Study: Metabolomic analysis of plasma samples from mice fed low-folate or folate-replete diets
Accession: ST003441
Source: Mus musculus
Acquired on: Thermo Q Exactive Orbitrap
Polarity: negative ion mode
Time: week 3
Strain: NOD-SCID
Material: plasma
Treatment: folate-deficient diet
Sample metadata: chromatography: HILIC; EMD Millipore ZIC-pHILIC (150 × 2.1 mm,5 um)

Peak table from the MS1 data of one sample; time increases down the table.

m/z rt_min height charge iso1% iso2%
125.900 0.33 6.1e4 - - -
350.862 0.53 6.7e4 - - -
80.965 0.63 2.0e5 - - -
116.929 0.65 3.3e5 - - -
125.900 0.68 6.7e4 - - -
125.900 0.80 7.0e4 - - -
79.957 1.16 4.4e4 - - -
107.934 1.18 1.2e5 - - -
292.892 1.20 7.9e4 - - -
343.065 1.22 4.3e4 - - -
203.835 1.28 7.3e4 - - -
474.844 1.30 7.3e4 - - -
370.870 1.30 3.5e4 - - -
198.866 1.42 3.7e4 - - -
196.867 1.44 1.6e5 - - -
214.833 1.44 1.2e5 - - -
212.835 1.44 1.1e5 - - -
105.936 1.46 2.2e5 - - -
205.833 1.46 8.0e4 - - -
169.834 1.46 7.0e4 - - -
167.837 1.46 5.6e4 - - -
194.869 1.48 1.8e5 - - -
297.085 1.50 3.5e5 2 25 -
366.015 1.50 1.7e5 2 32 -
367.014 1.50 1.5e5 2 28 -
907.539 1.50 9.7e4 1 55 -
462.257 1.50 8.9e4 - - -
298.083 1.50 8.6e4 - - -
279.735 1.52 1.5e5 - - -
125.900 1.52 1.5e5 - - -
771.524 1.52 1.4e5 - - -
669.076 1.52 1.1e5 - - -
461.250 1.52 9.5e4 - - -
671.073 1.52 7.8e4 - - -
98.174 1.52 5.8e4 - - -
280.743 1.52 5.2e4 - - -
765.563 1.52 4.7e4 - - -
534.303 1.54 3.0e5 1 26 -
473.284 1.54 3.0e5 - - -
98.510 1.54 2.9e5 - - -
881.525 1.54 2.5e5 1 58 -
911.569 1.54 2.2e5 - - -
616.466 1.54 2.1e5 - - -
773.540 1.54 2.0e5 - - -
98.396 1.54 1.6e5 - - -
590.448 1.54 1.4e5 - - -
223.799 1.54 1.3e5 - - -
365.017 1.54 1.1e5 - - -
389.380 1.54 1.0e5 - - -
588.468 1.54 1.0e5 - - -
95.283 1.54 8.9e4 - - -
266.226 1.54 8.5e4 - - -
507.370 1.54 8.1e4 - - -
387.364 1.54 7.7e4 - - -
263.202 1.54 7.2e4 - - -
368.012 1.54 6.8e4 - - -
653.519 1.54 6.6e4 - - -
855.510 1.54 6.2e4 - - -
162.983 1.54 5.9e4 - - -
655.534 1.54 5.7e4 - - -
605.467 1.54 5.6e4 - - -
95.395 1.54 4.2e4 - - -
335.333 1.56 2.4e5 - - -
629.517 1.56 2.3e5 1 50 -
361.349 1.56 2.2e5 - - -
745.508 1.56 2.1e5 - - -
618.481 1.56 1.7e5 - - -
363.364 1.56 1.7e5 - - -
456.275 1.56 1.6e5 1 42 -
574.454 1.56 1.6e5 - - -
277.720 1.56 1.6e5 - - -
561.491 1.56 1.6e5 - - -
264.210 1.56 1.5e5 - - -
359.333 1.56 1.2e5 - - -
577.486 1.56 1.2e5 - - -
653.305 1.56 1.0e5 - - -
93.731 1.56 1.0e5 - - -
531.443 1.56 9.7e4 - - -
562.494 1.56 9.4e4 - - -
529.217 1.56 6.2e4 - - -
280.113 1.56 3.9e4 - - -
125.900 1.58 2.7e5 - - -
434.310 1.58 2.5e5 - - -
890.559 1.58 2.3e5 - - -
533.458 1.58 1.5e5 1 38 -
284.296 1.58 1.4e5 - - -
668.284 1.58 1.1e5 - - -
697.296 1.58 1.0e5 - - -
885.592 1.58 1.0e5 - - -
337.206 1.58 9.6e4 - - -
96.399 1.58 9.2e4 - - -
900.574 1.58 9.1e4 - - -
812.549 1.58 8.2e4 - - -
576.474 1.58 7.3e4 - - -
527.411 1.58 6.8e4 - - -
929.363 1.58 6.7e4 - - -
910.559 1.60 2.4e5 - - -
780.559 1.60 2.3e5 1 40 -
788.527 1.60 2.2e5 - - -
767.548 1.60 1.9e5 - - -
503.412 1.60 1.9e5 - - -
740.527 1.60 1.8e5 - - -
792.546 1.60 1.8e5 - - -
335.297 1.60 1.3e5 - - -
93.845 1.60 1.3e5 - - -
300.292 1.60 9.4e4 - - -
502.399 1.60 9.2e4 - - -
696.474 1.60 8.6e4 - - -
406.278 1.60 7.3e4 - - -
474.287 1.60 7.2e4 - - -
342.266 1.60 6.7e4 - - -
764.528 1.62 3.4e5 1 52 -
896.603 1.62 3.4e5 - - -
746.517 1.62 2.7e5 1 62 -
471.349 1.62 1.7e5 - - -
741.531 1.62 1.5e5 - - -
90.952 1.62 1.4e5 - - -
743.545 1.62 1.3e5 - - -
912.573 1.62 1.2e5 - - -
673.484 1.62 1.1e5 - - -
297.281 1.64 3.6e5 - - -
738.511 1.64 3.0e5 1 51 -
93.621 1.64 2.9e5 - - -
91.065 1.64 2.6e5 - - -
286.223 1.64 2.3e5 - - -
94.069 1.64 2.0e5 - - -
333.317 1.64 2.0e5 - - -
313.165 1.64 1.9e5 - - -
250.195 1.64 1.8e5 - - -
432.222 1.64 1.8e5 - - -
700.504 1.64 1.7e5 - - -
571.167 1.64 1.7e5 - - -
485.280 1.64 1.6e5 - - -
604.464 1.64 1.5e5 - - -
474.367 1.64 1.2e5 - - -
93.619 1.64 9.8e4 - - -
96.286 1.64 9.5e4 - - -
397.227 1.66 3.5e5 - - -
388.156 1.66 3.3e5 - - -
501.396 1.66 3.2e5 - - -
761.551 1.66 2.5e5 - - -
575.471 1.66 2.5e5 - - -
864.545 1.66 2.5e5 - - -
726.517 1.66 2.3e5 - - -
441.254 1.66 2.3e5 - - -
695.470 1.66 2.0e5 - - -
283.281 1.66 2.0e5 - - -
832.576 1.66 2.0e5 - - -
96.287 1.66 1.9e5 - - -
475.380 1.66 1.8e5 - - -
93.845 1.66 1.5e5 - - -
333.280 1.66 1.5e5 - - -
93.732 1.66 1.5e5 - - -
91.178 1.66 1.4e5 - - -
722.489 1.66 1.3e5 - - -
98.508 1.66 1.1e5 - - -
96.399 1.66 1.0e5 - - -
279.164 1.68 2.5e5 - - -
254.250 1.68 2.5e5 - - -
281.376 1.68 2.2e5 - - -
889.576 1.68 2.2e5 - - -
430.378 1.68 1.9e5 - - -
259.200 1.68 1.8e5 - - -
279.268 1.68 1.8e5 - - -
808.591 1.68 9.7e4 - - -
253.230 1.70 3.4e5 - - -
255.340 1.70 3.2e5 - - -
307.159 1.70 2.7e5 - - -
449.365 1.70 2.4e5 1 39 -
70.314 1.70 2.3e5 - - -
236.179 1.70 1.6e5 - - -
897.605 1.70 1.4e5 - - -
96.735 1.70 1.3e5 - - -
386.239 1.70 1.3e5 - - -
608.359 1.72 3.4e5 - - -
417.302 1.72 3.2e5 - - -
447.349 1.72 3.0e5 - - -
421.333 1.72 2.5e5 - - -
332.268 1.72 2.5e5 - - -
723.498 1.72 2.4e5 - - -
725.515 1.72 2.4e5 - - -
577.377 1.72 2.4e5 - - -
321.244 1.72 2.4e5 - - -
269.123 1.72 2.3e5 - - -
790.544 1.72 2.3e5 - - -
288.239 1.72 2.3e5 - - -
573.455 1.72 1.6e5 - - -
221.801 1.72 1.6e5 - - -
762.551 1.72 1.6e5 - - -
517.391 1.72 1.3e5 - - -
354.176 1.72 1.2e5 - - -
71.013 1.72 1.2e5 - - -
449.151 1.72 1.1e5 - - -
94.180 1.72 1.1e5 - - -
265.218 1.74 3.5e5 - - -
210.163 1.74 3.4e5 - - -
419.318 1.74 3.0e5 - - -
367.286 1.74 2.8e5 - - -
764.568 1.74 2.2e5 - - -
94.069 1.74 2.1e5 - - -
757.564 1.74 2.0e5 - - -
501.300 1.74 1.6e5 - - -
390.241 1.74 1.6e5 - - -
312.300 1.74 1.5e5 - - -
79.957 1.74 1.5e5 - - -
750.550 1.74 1.4e5 - - -
699.499 1.75 3.2e5 - - -
196.985 1.75 2.8e5 - - -
443.318 1.75 2.6e5 - - -
721.484 1.75 2.5e5 - - -
293.213 1.75 2.3e5 - - -
319.229 1.75 2.1e5 - - -
294.180 1.75 1.7e5 - - -
293.249 1.75 1.4e5 - - -
236.106 1.75 1.2e5 - - -
125.900 1.77 3.2e5 - - -
268.237 1.77 3.2e5 - - -
267.197 1.77 2.8e5 - - -
298.247 1.77 2.8e5 - - -
249.153 1.77 2.8e5 - - -
389.270 1.77 2.4e5 - - -
205.160 1.77 2.1e5 - - -
598.375 1.77 2.0e5 - - -
794.561 1.77 1.9e5 - - -
277.146 1.77 1.6e5 - - -
253.324 1.77 1.5e5 - - -
283.229 1.77 1.5e5 - - -
90.954 1.79 3.4e5 - - -
222.163 1.79 3.2e5 - - -
209.155 1.79 3.0e5 - - -
507.274 1.79 2.8e5 - - -
484.259 1.79 2.7e5 - - -
252.205 1.79 2.7e5 - - -
393.303 1.79 2.0e5 - - -
195.176 1.79 1.8e5 - - -
485.266 1.79 1.6e5 - - -
477.323 1.79 1.4e5 - - -
207.140 1.79 1.4e5 - - -
599.322 1.79 1.2e5 - - -
435.313 1.79 1.0e5 - - -
849.610 1.81 3.4e5 - - -
239.202 1.81 3.2e5 - - -
239.060 1.81 2.9e5 - - -
297.147 1.81 2.6e5 - - -
236.097 1.81 2.5e5 - - -
265.157 1.81 2.2e5 - - -
127.897 1.81 1.7e5 - - -
226.182 1.81 1.6e5 - - -
461.328 1.81 1.6e5 - - -
209.119 1.81 1.3e5 - - -
96.287 1.81 1.2e5 - - -
78.959 1.81 1.2e5 - - -
429.302 1.81 1.2e5 - - -
544.341 1.81 1.2e5 - - -
603.464 1.81 1.1e5 - - -
488.279 1.83 3.6e5 - - -
215.166 1.83 3.0e5 - - -
269.140 1.83 2.6e5 - - -
283.156 1.83 2.3e5 - - -
254.177 1.83 2.0e5 - - -
568.328 1.83 1.7e5 - - -
315.255 1.83 1.5e5 - - -
391.286 1.83 1.3e5 - - -
365.271 1.83 1.1e5 - - -
578.380 1.83 1.1e5 - - -
469.366 1.85 2.6e5 - - -
339.255 1.85 2.5e5 - - -
343.261 1.85 2.2e5 - - -
463.344 1.85 2.1e5 - - -
264.161 1.85 1.9e5 - - -
371.209 1.85 1.8e5 - - -
767.549 1.85 1.8e5 - - -
742.542 1.85 1.6e5 - - -
283.192 1.85 1.6e5 - - -
251.130 1.85 1.5e5 - - -
285.208 1.85 1.5e5 - - -
540.331 1.85 1.4e5 - - -
466.309 1.85 1.2e5 - - -
91.178 1.85 1.1e5 - - -
579.392 1.87 3.1e5 1 37 -
241.073 1.87 2.5e5 - - -
269.176 1.87 2.3e5 - - -
419.258 1.87 2.0e5 - - -
125.001 1.87 1.8e5 - - -
952.576 1.87 1.5e5 - - -
227.166 1.87 1.2e5 - - -
468.250 1.89 3.5e5 - - -
570.343 1.89 3.4e5 - - -
566.328 1.89 2.8e5 - - -
462.273 1.89 2.1e5 - - -
267.161 1.89 2.1e5 - - -
956.606 1.89 1.6e5 - - -
455.220 1.89 1.3e5 - - -
78.958 1.89 1.2e5 - - -
250.145 1.91 3.1e5 - - -
496.281 1.91 1.8e5 - - -
542.347 1.91 1.8e5 - - -
502.295 1.91 1.8e5 - - -
932.604 1.91 1.7e5 - - -
249.150 1.91 1.5e5 - - -
270.171 1.91 1.4e5 - - -
181.124 1.91 1.3e5 - - -
757.564 1.91 1.2e5 - - -
337.239 1.91 1.2e5 - - -
299.151 1.91 1.0e5 - - -
109.041 1.91 8.1e4 - - -
492.310 1.93 3.2e5 - - -
578.312 1.93 3.1e5 - - -
207.107 1.93 1.8e5 - - -
238.145 1.93 1.7e5 - - -
252.161 1.93 1.6e5 - - -
930.587 1.93 1.5e5 - - -
503.301 1.93 1.5e5 - - -
554.349 1.93 1.4e5 - - -
568.364 1.93 1.4e5 - - -
149.134 1.93 1.2e5 - - -
166.041 1.93 1.2e5 - - -
506.326 1.93 1.1e5 - - -
673.485 1.93 7.5e4 - - -
479.299 1.95 3.2e5 - - -
498.290 1.95 2.8e5 - - -
224.130 1.95 2.6e5 - - -
928.573 1.95 2.5e5 1 55 -
211.134 1.95 2.1e5 - - -
199.134 1.95 1.9e5 - - -
179.092 1.95 1.7e5 - - -
149.010 1.95 1.6e5 - - -
523.360 1.95 1.6e5 - - -
325.239 1.95 1.6e5 - - -
545.318 1.95 1.5e5 - - -
528.295 1.95 1.3e5 - - -
220.147 1.95 1.2e5 - - -
249.171 1.95 1.2e5 - - -
423.253 1.95 1.0e5 - - -
329.192 1.95 9.1e4 - - -
477.283 1.96 2.9e5 - - -
149.097 1.96 2.6e5 - - -
550.316 1.96 2.3e5 - - -
490.295 1.96 2.2e5 - - -
904.574 1.96 2.0e5 - - -
121.102 1.96 1.4e5 - - -
365.141 1.96 1.2e5 - - -
449.328 1.96 9.7e4 - - -
564.333 1.96 9.0e4 - - -
201.150 1.96 8.7e4 - - -
862.559 1.96 8.0e4 - - -
125.900 1.98 2.5e5 - - -
431.219 1.98 1.7e5 - - -
281.177 1.98 1.7e5 - - -
369.157 1.98 1.4e5 - - -
542.310 1.98 9.9e4 - - -
248.974 1.98 9.4e4 - - -
873.676 1.98 8.9e4 - - -
489.282 1.98 8.2e4 - - -
823.584 1.98 5.8e4 - - -
281.268 2.00 2.2e5 - - -
287.198 2.00 1.6e5 - - -
256.192 2.00 1.4e5 - - -
579.315 2.00 8.9e4 - - -
792.545 2.00 8.1e4 - - -
311.223 2.02 2.9e5 - - -
407.221 2.02 2.8e5 - - -
203.129 2.02 2.3e5 - - -
245.049 2.02 1.7e5 - - -
147.118 2.02 1.6e5 - - -
367.141 2.02 1.1e5 - - -
333.208 2.02 9.9e4 - - -
790.544 2.02 5.6e4 - - -
329.234 2.04 2.9e5 - - -
375.185 2.04 2.5e5 - - -
345.208 2.04 2.2e5 - - -
127.113 2.04 1.2e5 - - -
98.398 2.04 9.2e4 - - -
341.282 2.06 2.0e5 - - -
143.072 2.06 1.7e5 - - -
425.232 2.06 1.4e5 - - -
244.094 2.06 1.3e5 - - -
187.089 2.06 1.2e5 - - -
209.046 2.06 1.1e5 - - -
321.193 2.06 1.1e5 - - -
125.097 2.06 9.1e4 - - -
287.187 2.06 8.8e4 - - -
148.953 2.06 7.3e4 - - -
181.051 2.06 7.1e4 - - -
583.258 2.08 3.1e5 1 46 -
213.093 2.08 2.9e5 - - -
309.208 2.08 1.9e5 - - -
235.065 2.08 1.1e5 - - -
277.145 2.08 1.0e5 - - -
243.174 2.08 6.5e4 - - -
415.198 2.10 2.4e5 - - -
229.145 2.10 1.4e5 - - -
168.103 2.10 1.2e5 - - -
343.214 2.10 1.2e5 - - -
154.100 2.10 7.5e4 - - -
514.285 2.12 3.1e5 - - -
154.051 2.12 2.3e5 - - -
207.067 2.12 1.8e5 - - -
295.156 2.12 1.4e5 - - -
213.023 2.12 1.2e5 - - -
